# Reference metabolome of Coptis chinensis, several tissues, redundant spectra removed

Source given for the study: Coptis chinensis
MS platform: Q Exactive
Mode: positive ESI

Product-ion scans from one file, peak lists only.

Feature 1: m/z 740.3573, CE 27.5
strong (>30%): 190.0498 740.3539
medium (5-30%): 172.0398
weak (<5%): 450.0185

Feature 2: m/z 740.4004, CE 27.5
strong (>30%): 325.0945 340.1182 740.3984
medium (5-30%): 310.0703 325.1322 474.8513 489.4331
weak (<5%): 87.9296 310.9763 533.4825

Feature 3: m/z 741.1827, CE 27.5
strong (>30%): 390.0736

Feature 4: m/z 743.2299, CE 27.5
strong (>30%): 743.2290
medium (5-30%): 334.1075
weak (<5%): 111.8994 166.1917 181.0863 226.9026 320.0917 431.2184 462.3735 545.8185

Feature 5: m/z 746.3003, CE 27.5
strong (>30%): 281.0807 296.1041 746.3021
medium (5-30%): 58.0661 252.0781 263.0695 295.0961
weak (<5%): 235.0750 267.1021 279.0652

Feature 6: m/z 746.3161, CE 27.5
strong (>30%): 320.0918 746.3174
weak (<5%): 292.0963

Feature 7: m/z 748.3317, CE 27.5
strong (>30%): 320.0916
medium (5-30%): 748.3335
weak (<5%): 292.0964

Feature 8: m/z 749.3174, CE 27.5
strong (>30%): 533.2548 593.2760 749.3183
medium (5-30%): 459.2174 460.2247 461.2346 505.2216
weak (<5%): 473.2348 492.2538 689.2958

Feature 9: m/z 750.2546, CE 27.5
strong (>30%): 750.2538
medium (5-30%): 334.0713 334.1092 336.1211 674.1727 692.2137 720.2080
weak (<5%): 333.0999 706.2296 734.2218

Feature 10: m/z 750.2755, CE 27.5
strong (>30%): 319.0844 334.1068 750.2658
medium (5-30%): 55.9395 95.0166 228.8869

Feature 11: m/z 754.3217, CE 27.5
strong (>30%): 58.0661 754.3219
medium (5-30%): 167.0703 191.0704 260.0828 271.0760 275.1065 288.0778 289.0867 303.1013

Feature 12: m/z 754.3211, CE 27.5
strong (>30%): 58.0661 167.0704 303.1016 754.3242
medium (5-30%): 257.0978 260.0834 271.0751 275.1066 288.0780 334.1065

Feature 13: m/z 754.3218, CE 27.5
strong (>30%): 58.0661 754.3221
medium (5-30%): 167.0702 257.0957 260.0836 271.0750 275.1062 288.0784 289.0858 303.1016

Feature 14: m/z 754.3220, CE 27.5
strong (>30%): 58.0661 754.3233
medium (5-30%): 167.0703 257.0959 260.0836 271.0752 275.1065 288.0789 289.0872 303.1017

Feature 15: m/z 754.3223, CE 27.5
strong (>30%): 58.0661 309.1121 754.3232
medium (5-30%): 167.0704 275.1080 277.0857 294.0885 295.0983 303.1031 334.1081

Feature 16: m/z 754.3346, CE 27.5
strong (>30%): 320.0916
medium (5-30%): 292.0966 754.3297
weak (<5%): 308.0915 338.1024

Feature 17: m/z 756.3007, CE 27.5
strong (>30%): 710.2592 756.3012
medium (5-30%): 320.0916 324.1230 336.1233 350.1379 664.2145 692.2499 698.2601 726.2545

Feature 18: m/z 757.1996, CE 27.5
strong (>30%): 360.0476 375.0710 390.0944
medium (5-30%): 334.1071
weak (<5%): 319.0821 320.0909 335.1106

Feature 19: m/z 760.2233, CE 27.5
strong (>30%): 319.0838 334.1072 336.1228
medium (5-30%): 290.0807 304.0602 318.0760 320.0914 760.2203
weak (<5%): 302.0813 321.0989

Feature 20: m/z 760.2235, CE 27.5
strong (>30%): 319.0839 334.1073 760.2222
medium (5-30%): 290.0808 304.0602 318.0761 320.0913 336.1224
weak (<5%): 302.0818

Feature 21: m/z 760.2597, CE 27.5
strong (>30%): 320.0916
medium (5-30%): 760.2570
weak (<5%): 292.0970 334.1086

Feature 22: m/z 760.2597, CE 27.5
strong (>30%): 320.0916
medium (5-30%): 760.2570
weak (<5%): 292.0970 334.1086

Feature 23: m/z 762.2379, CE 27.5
strong (>30%): 319.0838 334.1072 762.2360
medium (5-30%): 290.0805 304.0605 318.0763 336.1225
weak (<5%): 302.0806 372.1238

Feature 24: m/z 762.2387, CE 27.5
strong (>30%): 319.0839 334.1074 762.2389
medium (5-30%): 290.0813 304.0603 318.0759
weak (<5%): 302.0808 320.0905 608.1774

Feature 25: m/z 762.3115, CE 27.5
strong (>30%): 319.0840 334.1073 762.3138
weak (<5%): 290.0810 304.0605 318.0757 320.0911

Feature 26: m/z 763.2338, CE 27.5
strong (>30%): 503.1446 763.2331
medium (5-30%): 427.1311 443.1230
weak (<5%): 323.1024 334.1066 409.1179 425.1138

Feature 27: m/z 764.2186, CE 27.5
strong (>30%): 320.0916
medium (5-30%): 764.2175
weak (<5%): 292.0960 334.1073

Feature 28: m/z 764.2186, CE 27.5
strong (>30%): 320.0916
medium (5-30%): 764.2175
weak (<5%): 292.0960 334.1073

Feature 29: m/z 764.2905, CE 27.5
strong (>30%): 319.0839 334.1073
medium (5-30%): 290.0809 304.0605 318.0759 764.2910
weak (<5%): 302.0812 336.1236

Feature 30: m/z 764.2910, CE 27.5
strong (>30%): 207.0652 319.0838 334.1073 764.2894
medium (5-30%): 175.0391 290.0809 304.0604 318.0761 336.1232
weak (<5%): 147.0440

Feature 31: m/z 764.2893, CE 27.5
strong (>30%): 319.0840 334.1073
medium (5-30%): 290.0811 304.0603 318.0762 764.2888

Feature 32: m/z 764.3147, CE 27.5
strong (>30%): 175.0390 207.0652 334.1071
medium (5-30%): 119.0495 147.0441 191.0703 201.0547 319.0840 369.1163 387.1428

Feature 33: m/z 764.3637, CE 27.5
strong (>30%): 336.1228 764.3637
medium (5-30%): 320.0906 321.0993
weak (<5%): 292.0988

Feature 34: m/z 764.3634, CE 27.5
strong (>30%): 336.1228 764.3638
medium (5-30%): 320.0916 321.0994
weak (<5%): 292.0960

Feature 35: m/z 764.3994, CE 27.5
strong (>30%): 325.0945 340.1180 764.3995
medium (5-30%): 188.0707 310.0700 342.1349
weak (<5%): 189.0784 206.0808 303.1429 324.1236

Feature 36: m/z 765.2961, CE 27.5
strong (>30%): 167.0703 191.0699 199.0753 289.0863 321.1122 337.1060 338.1150 352.1306 353.1383 427.1751

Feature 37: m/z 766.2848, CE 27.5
strong (>30%): 319.0840 334.1074 766.2864
medium (5-30%): 290.0812 304.0605 318.0761 320.0913
weak (<5%): 302.0814

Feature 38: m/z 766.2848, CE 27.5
strong (>30%): 319.0840 334.1074 766.2864
medium (5-30%): 290.0812 304.0605 318.0761 320.0913
weak (<5%): 302.0814

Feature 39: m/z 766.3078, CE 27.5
strong (>30%): 336.1229
medium (5-30%): 292.0967 320.0916 321.0996
weak (<5%): 306.0760 334.1082 766.3065

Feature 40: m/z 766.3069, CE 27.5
strong (>30%): 336.1229
medium (5-30%): 292.0966 320.0916 321.0994 766.3033
weak (<5%): 306.0762 334.1075 335.1115

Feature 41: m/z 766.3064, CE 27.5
strong (>30%): 336.1228
medium (5-30%): 292.0963 320.0913 321.0995
weak (<5%): 306.0757 334.1075 335.1108 766.3044

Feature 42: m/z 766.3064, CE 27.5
strong (>30%): 336.1229
medium (5-30%): 292.0965 320.0918 321.0994 766.3026
weak (<5%): 306.0766

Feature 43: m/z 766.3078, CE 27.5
strong (>30%): 336.1229
medium (5-30%): 292.0967 320.0916 321.0996
weak (<5%): 306.0760 334.1082 766.3065

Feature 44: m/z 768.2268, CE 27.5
strong (>30%): 319.0839 334.1073
medium (5-30%): 290.0809 304.0608 318.0759 320.0908 768.2258
weak (<5%): 302.0816 336.1234

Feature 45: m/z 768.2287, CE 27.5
strong (>30%): 319.0840 334.1073
medium (5-30%): 290.0808 304.0599 318.0759 320.0921 322.1067 768.2250
weak (<5%): 321.0942 336.1225

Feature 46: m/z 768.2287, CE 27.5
strong (>30%): 319.0840 334.1073
medium (5-30%): 290.0808 304.0599 318.0759 320.0921 322.1067 768.2250
weak (<5%): 321.0942 336.1225

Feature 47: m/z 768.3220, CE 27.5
strong (>30%): 336.1228
medium (5-30%): 292.0963 320.0912 321.0994
weak (<5%): 768.3236

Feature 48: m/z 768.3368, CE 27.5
strong (>30%): 58.0661 309.1121 768.3373
medium (5-30%): 181.0858 277.0859 294.0885 303.1020
weak (<5%): 205.0861 310.1201 335.1267

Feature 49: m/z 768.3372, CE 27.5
strong (>30%): 58.0661 181.0860 303.1014 768.3371
medium (5-30%): 205.0858 257.0959 260.0833 275.1066 288.0786 336.1355

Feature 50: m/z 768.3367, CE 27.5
strong (>30%): 58.0661 181.0859 768.3380
medium (5-30%): 205.0858 275.1063 277.0866 288.0779 294.0888 303.1014 309.1120

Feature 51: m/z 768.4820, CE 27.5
strong (>30%): 174.0550 306.0758 336.1228 339.1096 340.1177 768.4838
medium (5-30%): 165.0912 321.0992 322.1082 324.0870

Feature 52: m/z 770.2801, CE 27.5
strong (>30%): 319.0838 334.1070 770.2798
medium (5-30%): 121.0652 149.0597 177.0540 209.0810 322.1070 351.1103 352.1180

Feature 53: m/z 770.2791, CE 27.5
strong (>30%): 319.0840 334.1073 770.2808
medium (5-30%): 290.0808 304.0598 318.0768 336.1233
weak (<5%): 302.0826 320.0918 322.1070

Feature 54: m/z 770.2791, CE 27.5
strong (>30%): 319.0840 334.1073 770.2808
medium (5-30%): 290.0808 304.0598 318.0768 336.1233
weak (<5%): 302.0826 320.0918 322.1070

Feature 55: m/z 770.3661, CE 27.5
strong (>30%): 336.1228
medium (5-30%): 292.0965 320.0911 321.1002 770.3631
weak (<5%): 308.1283 324.1232 334.1067 354.1341

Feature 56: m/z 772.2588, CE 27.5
strong (>30%): 207.0653 319.0840 334.1075 772.2604
medium (5-30%): 175.0390 290.0815 304.0602 318.0757 369.1187 512.1704

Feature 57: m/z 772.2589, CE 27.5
strong (>30%): 319.0837 334.1071 772.2599
medium (5-30%): 290.0807 304.0600 318.0757 320.0914
weak (<5%): 321.0974 336.1236 512.1724

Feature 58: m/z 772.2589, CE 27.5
strong (>30%): 319.0837 334.1071 772.2599
medium (5-30%): 290.0807 304.0600 318.0757 320.0914
weak (<5%): 321.0974 336.1236 512.1724

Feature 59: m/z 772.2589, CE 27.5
strong (>30%): 319.0837 334.1071 772.2599
medium (5-30%): 290.0807 304.0600 318.0757 320.0914
weak (<5%): 321.0974 336.1236 512.1724

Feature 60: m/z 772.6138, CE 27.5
strong (>30%): 71.0864 89.0602 772.6063
medium (5-30%): 57.0708 274.9098 297.1105 409.8481 504.3257 509.0770 573.3174

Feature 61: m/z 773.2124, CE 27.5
strong (>30%): 773.2133
medium (5-30%): 699.1362 713.1474 715.1713 728.1436 729.1930 741.1796 743.1635 757.1852
weak (<5%): 714.1630

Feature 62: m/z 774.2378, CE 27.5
strong (>30%): 320.0917
medium (5-30%): 334.1073 774.2386
weak (<5%): 292.0966 319.0839

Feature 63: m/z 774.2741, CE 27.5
strong (>30%): 319.0837 334.1072 774.2745
medium (5-30%): 290.0809 304.0604 318.0757 320.0915
weak (<5%): 302.0799 308.0911

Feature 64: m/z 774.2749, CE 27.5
strong (>30%): 319.0837 334.1071 774.2756
medium (5-30%): 290.0809 304.0604 318.0759 320.0915
weak (<5%): 302.0803

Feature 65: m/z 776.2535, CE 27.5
strong (>30%): 319.0838 334.1071 776.2540
medium (5-30%): 290.0807 294.1118 304.0610 318.0760 322.1071 350.1027
weak (<5%): 320.0915

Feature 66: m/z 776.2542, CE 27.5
strong (>30%): 484.1393 530.1446 776.2544
medium (5-30%): 468.1063 469.1146 515.1213 516.1284 674.1854
weak (<5%): 470.1226 471.1306

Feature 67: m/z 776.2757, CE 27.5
strong (>30%): 336.1229
medium (5-30%): 292.0963 320.0913 321.0995 776.2745

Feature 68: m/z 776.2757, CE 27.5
strong (>30%): 336.1229
medium (5-30%): 292.0963 320.0913 321.0995 776.2745

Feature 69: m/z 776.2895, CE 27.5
strong (>30%): 319.0838 334.1073 776.2864
medium (5-30%): 290.0810 304.0602 318.0761 320.0898 335.1104 336.1202
weak (<5%): 321.0935

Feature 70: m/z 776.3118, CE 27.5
strong (>30%): 181.0859 205.0858 321.1125 336.1354 367.1541
medium (5-30%): 190.0626 199.0752 305.1169 334.1070 427.1755

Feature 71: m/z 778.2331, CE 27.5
strong (>30%): 319.0840 334.1074 778.2347
medium (5-30%): 175.0390 207.0652 290.0811 304.0607 318.0762
weak (<5%): 167.0704 302.0816

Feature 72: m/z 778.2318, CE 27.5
strong (>30%): 319.0836 334.1069 778.2327
medium (5-30%): 290.0811 304.0612 318.0757

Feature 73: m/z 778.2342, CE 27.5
strong (>30%): 319.0839 334.1074 778.2324
medium (5-30%): 290.0811 304.0602 318.0759
weak (<5%): 302.0811

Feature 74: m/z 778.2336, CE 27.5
strong (>30%): 335.0786 350.1023
medium (5-30%): 306.0758 334.0710 778.2335
weak (<5%): 318.0758 319.0852 320.0556 334.1077 624.1735

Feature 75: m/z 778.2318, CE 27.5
strong (>30%): 319.0836 334.1069 778.2327
medium (5-30%): 290.0811 304.0612 318.0757

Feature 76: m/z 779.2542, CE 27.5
strong (>30%): 181.0858 617.2042
medium (5-30%): 148.0520 166.0624 334.1075 557.1802 689.2174 719.2278 779.2468
weak (<5%): 320.0898

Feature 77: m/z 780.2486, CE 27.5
strong (>30%): 336.1228
medium (5-30%): 167.0703 292.0965 320.0908 321.0993 780.2437
weak (<5%): 306.0756 319.0831 334.1071 335.1104

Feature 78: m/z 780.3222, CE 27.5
strong (>30%): 319.0839 334.1073
medium (5-30%): 290.0801 318.0764 320.0908 336.1227 780.3283
weak (<5%): 206.0939 304.0607 335.1100

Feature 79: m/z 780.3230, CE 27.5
strong (>30%): 319.0840 334.1075
medium (5-30%): 290.0811 318.0756 780.3265
weak (<5%): 302.0814 304.0605 320.0905

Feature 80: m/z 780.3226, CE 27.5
strong (>30%): 319.0840 334.1074
medium (5-30%): 290.0811 318.0757 780.3240
weak (<5%): 304.0611 320.0906 336.1225

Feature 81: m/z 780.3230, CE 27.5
strong (>30%): 319.0840 334.1075
medium (5-30%): 290.0811 318.0756 780.3265
weak (<5%): 302.0814 304.0605 320.0905

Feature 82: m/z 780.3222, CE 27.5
strong (>30%): 319.0839 334.1073
medium (5-30%): 290.0801 318.0764 320.0908 336.1227 780.3283
weak (<5%): 206.0939 304.0607 335.1100

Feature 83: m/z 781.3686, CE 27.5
strong (>30%): 278.0807 306.0757 308.0916
medium (5-30%): 456.2732 474.2854 781.3643
weak (<5%): 184.0462 278.1092 290.1375 324.1250

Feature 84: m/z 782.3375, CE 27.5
strong (>30%): 320.0913
medium (5-30%): 334.1069
weak (<5%): 292.0955 319.0835

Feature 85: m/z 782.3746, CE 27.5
strong (>30%): 58.0661 323.1281 336.1230 782.3793
medium (5-30%): 99.0445 291.1021 308.1049 321.0993 334.1049 337.1279

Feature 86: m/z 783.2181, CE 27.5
strong (>30%): 336.0865
medium (5-30%): 292.0603 320.0550 321.0631

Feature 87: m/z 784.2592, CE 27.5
strong (>30%): 319.0839 334.1073
medium (5-30%): 290.0815 304.0603 318.0760 320.0907 335.1111 336.1226 784.2513
weak (<5%): 338.1371

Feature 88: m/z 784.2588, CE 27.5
strong (>30%): 319.0839 334.1072 784.2589
medium (5-30%): 290.0809 304.0600 318.0760
weak (<5%): 302.0807

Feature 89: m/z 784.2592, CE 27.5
strong (>30%): 319.0839 334.1073
medium (5-30%): 290.0809 304.0604 318.0758 784.2606
weak (<5%): 302.0815 336.1193

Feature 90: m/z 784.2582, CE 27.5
strong (>30%): 319.0837 334.1072 784.2606
medium (5-30%): 290.0810 304.0602 318.0758 336.1203
weak (<5%): 302.0801 320.0904 335.1105

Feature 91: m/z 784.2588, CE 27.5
strong (>30%): 319.0839 334.1072 784.2589
medium (5-30%): 290.0809 304.0600 318.0760
weak (<5%): 302.0807

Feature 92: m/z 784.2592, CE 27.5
strong (>30%): 319.0839 334.1073
medium (5-30%): 290.0815 304.0603 318.0760 320.0907 335.1111 336.1226 784.2513
weak (<5%): 338.1371

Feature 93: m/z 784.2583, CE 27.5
strong (>30%): 319.0840 334.1074
medium (5-30%): 290.0811 304.0605 318.0760 784.2599
weak (<5%): 302.0803 320.0911

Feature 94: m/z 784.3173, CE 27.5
strong (>30%): 320.0917
medium (5-30%): 319.0837 334.1075 784.3210
weak (<5%): 292.0969 318.0750 336.1224

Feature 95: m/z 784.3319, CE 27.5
strong (>30%): 58.0661 181.0859 784.3336
medium (5-30%): 205.0863 319.0836 333.1143 334.1072
weak (<5%): 309.1147 320.0930 766.3282

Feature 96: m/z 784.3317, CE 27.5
strong (>30%): 58.0661 181.0859 334.1067 784.3329
medium (5-30%): 205.0864 319.0855 320.0915 766.3168
weak (<5%): 190.0637 335.1124

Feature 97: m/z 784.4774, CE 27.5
strong (>30%): 174.0558 306.0756 338.1017 339.1113 766.4662 784.4795
medium (5-30%): 321.1000 322.1073 324.0862 346.1061

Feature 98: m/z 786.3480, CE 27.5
strong (>30%): 58.0661 277.0859 309.1120 786.3508
medium (5-30%): 181.0855 279.1017 294.0887 334.1074
weak (<5%): 311.1259 768.3390

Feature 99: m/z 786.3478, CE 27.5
strong (>30%): 320.0916
medium (5-30%): 786.3486
weak (<5%): 292.0964

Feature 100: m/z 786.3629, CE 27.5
strong (>30%): 236.1491 786.3638
medium (5-30%): 58.0661 320.0919 474.3769 630.2120 768.3519
weak (<5%): 184.0740 534.1581 586.2216

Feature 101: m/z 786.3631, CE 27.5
strong (>30%): 190.0498 786.3630
medium (5-30%): 172.0393 768.3522
weak (<5%): 184.0733 218.0450

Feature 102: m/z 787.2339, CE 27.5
strong (>30%): 319.0839 334.1071
medium (5-30%): 290.0810 304.0602 318.0758 787.2335
weak (<5%): 302.0813

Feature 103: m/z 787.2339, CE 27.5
strong (>30%): 319.0838 334.1072 787.2335
medium (5-30%): 290.0811 304.0601 318.0760
weak (<5%): 302.0800

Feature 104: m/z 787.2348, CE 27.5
strong (>30%): 319.0840 334.1073 787.2324
medium (5-30%): 290.0808 304.0599 318.0760
weak (<5%): 302.0804 320.0910 321.0952

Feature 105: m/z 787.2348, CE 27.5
strong (>30%): 319.0840 334.1073 787.2324
medium (5-30%): 290.0808 304.0599 318.0760
weak (<5%): 302.0804 320.0910 321.0952

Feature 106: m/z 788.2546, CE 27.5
strong (>30%): 319.0838 334.1072 788.2542
medium (5-30%): 290.0813 304.0600 318.0758 626.1862
weak (<5%): 131.0493

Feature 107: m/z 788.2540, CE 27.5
strong (>30%): 319.0839 334.1072 788.2543
medium (5-30%): 290.0812 304.0603 318.0759
weak (<5%): 302.0803

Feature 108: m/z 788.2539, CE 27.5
strong (>30%): 319.0839 334.1071 788.2537
medium (5-30%): 290.0811 304.0595 318.0757
weak (<5%): 131.0490 137.0592 302.0799

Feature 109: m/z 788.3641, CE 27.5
strong (>30%): 319.0840 334.1073
medium (5-30%): 318.0757 788.3652
weak (<5%): 290.0812 304.0606

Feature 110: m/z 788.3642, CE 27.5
strong (>30%): 319.0839 334.1073
medium (5-30%): 181.0858 318.0762 788.3747
weak (<5%): 187.0759 290.0818 304.0604 355.1541

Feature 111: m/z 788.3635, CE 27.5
strong (>30%): 319.0837 334.1071
medium (5-30%): 318.0758 788.3655
weak (<5%): 290.0807 304.0609

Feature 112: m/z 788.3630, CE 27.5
strong (>30%): 319.0839 334.1072
medium (5-30%): 318.0756 788.3643
weak (<5%): 290.0810 304.0610

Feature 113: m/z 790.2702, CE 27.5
strong (>30%): 319.0839 320.0919 334.1075 336.1231 790.2693
medium (5-30%): 290.0820 292.0966 304.0610 318.0754 321.0996

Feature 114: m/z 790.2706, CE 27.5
strong (>30%): 319.0841 334.1075 790.2706
medium (5-30%): 290.0814 304.0602 318.0760
weak (<5%): 177.0549 320.0913

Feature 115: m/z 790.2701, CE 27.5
strong (>30%): 320.0918
medium (5-30%): 334.1074 790.2700
weak (<5%): 292.0962 319.0843

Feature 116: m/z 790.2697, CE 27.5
strong (>30%): 320.0918
medium (5-30%): 790.2697
weak (<5%): 292.0963 334.1062 336.1224

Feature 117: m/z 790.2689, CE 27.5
strong (>30%): 320.0917
medium (5-30%): 790.2707
weak (<5%): 292.0960 334.1063

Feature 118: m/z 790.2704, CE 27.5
strong (>30%): 320.0916 790.2699
medium (5-30%): 304.0962 307.0834 319.0841 334.1074 452.1122 484.1384 544.1598
weak (<5%): 732.2265
